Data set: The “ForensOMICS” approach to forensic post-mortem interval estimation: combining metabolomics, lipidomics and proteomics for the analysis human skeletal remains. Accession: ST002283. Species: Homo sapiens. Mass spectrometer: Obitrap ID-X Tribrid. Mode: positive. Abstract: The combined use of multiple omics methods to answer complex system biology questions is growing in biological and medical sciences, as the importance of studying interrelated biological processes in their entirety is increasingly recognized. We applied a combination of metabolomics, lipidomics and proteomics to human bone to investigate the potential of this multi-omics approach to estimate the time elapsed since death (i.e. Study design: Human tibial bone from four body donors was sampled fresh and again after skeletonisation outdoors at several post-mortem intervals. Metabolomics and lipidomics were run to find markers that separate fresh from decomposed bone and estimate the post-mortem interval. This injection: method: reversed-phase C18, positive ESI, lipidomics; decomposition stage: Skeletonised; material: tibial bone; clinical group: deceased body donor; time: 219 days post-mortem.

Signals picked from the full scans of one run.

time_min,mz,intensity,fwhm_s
1.35,700.5548,3.1e5,4
1.35,554.4249,2.9e5,4
1.35,524.7081,2.9e5,9
1.35,629.4675,2.9e5,3
1.35,920.6863,2.7e5,12
1.35,607.7633,2.7e5,5
1.35,638.9720,2.7e5,8
1.35,923.6365,2.6e5,3
1.35,804.5654,2.6e5,3
1.35,651.4539,2.6e5,4
1.35,861.6693,2.6e5,8
1.35,761.5459,2.4e5,8
1.35,585.4756,2.3e5,3
1.35,642.5142,2.3e5,5
1.35,1081.7989,2.1e5,6
1.35,436.3996,2.1e5,9
1.35,656.5291,2.1e5,4
1.35,817.6427,2.1e5,8
1.35,642.4437,2.1e5,6
1.35,409.3717,2.1e5,5
1.35,949.7207,2.0e5,21
1.35,524.4519,2.0e5,4
1.35,739.5354,1.9e5,5
1.35,392.3740,1.9e5,3
1.35,524.4154,1.9e5,8
1.35,777.5764,1.8e5,8
1.35,656.7864,1.8e5,4
1.35,448.8393,1.8e5,12
1.35,779.0474,1.7e5,4
1.35,528.4371,1.7e5,4
1.39,680.8058,1.9e5,5
1.42,509.6984,2.4e5,3
1.43,1140.8165,2.4e5,9
1.43,805.5719,1.6e5,8
1.48,514.3759,1.8e5,4
1.48,656.4533,1.6e5,4
1.49,596.3772,5.5e5,8
1.49,625.7279,3.5e5,5
1.49,669.7546,1.9e5,7
1.49,569.0685,1.9e5,15
1.49,627.1012,1.8e5,4
1.50,582.3706,2.8e5,6
1.50,655.0785,2.8e5,5
1.51,626.3969,2.0e5,4
1.52,596.7115,5.9e5,9
1.52,626.0624,4.5e5,6
1.52,907.5608,2.1e5,6
1.53,552.3512,7.4e5,9
1.53,819.5089,7.1e5,2
1.53,797.9978,5.1e5,7
1.53,841.5221,4.5e5,8
1.53,863.5353,4.2e5,7
1.53,611.3869,4.1e5,9
1.53,732.4603,4.0e5,6
1.53,523.6695,3.9e5,7
1.53,710.4475,3.4e5,9
1.53,538.3447,3.3e5,8
1.53,885.5480,3.3e5,7
1.53,508.9942,3.0e5,7
1.54,640.4033,3.2e5,7
1.55,449.6240,2.1e5,7
1.55,542.3354,1.9e5,2
1.56,478.9747,7.9e5,6
1.56,581.7015,7.3e5,8
1.56,493.9845,7.2e5,6
1.56,567.3608,6.9e5,8
1.56,775.9848,6.8e5,8
1.56,797.4963,6.8e5,9
1.56,611.0525,6.3e5,6
1.56,464.2991,5.7e5,5
1.56,577.8676,5.6e5,5
1.56,760.4597,4.3e5,6
1.56,519.3765,3.5e5,7
1.56,597.0462,3.2e5,8
1.56,524.0035,2.6e5,3
1.56,541.4143,2.5e5,10
1.56,820.5117,2.4e5,7
1.56,886.0496,2.2e5,6
1.56,782.4723,1.9e5,7
1.56,664.4114,1.8e5,7
1.56,842.5257,1.7e5,6
1.59,540.3295,8.0e5,5
1.59,577.3656,7.9e5,6
1.59,621.8934,7.0e5,7
1.59,445.2881,6.2e5,4
1.59,738.4469,6.2e5,7
1.59,716.9357,6.1e5,6
1.59,467.3010,5.7e5,5
1.59,423.2752,5.4e5,5
1.59,511.3269,5.3e5,6
1.59,474.2905,4.5e5,4
1.59,496.3038,4.4e5,5
1.59,820.0109,4.3e5,8
1.59,553.0199,4.2e5,7
1.59,651.3983,3.6e5,6
1.59,760.9615,3.1e5,3
1.59,494.3188,2.8e5,7
1.59,509.6983,2.5e5,13
1.59,391.3420,2.1e5,6
1.59,627.4355,2.0e5,11
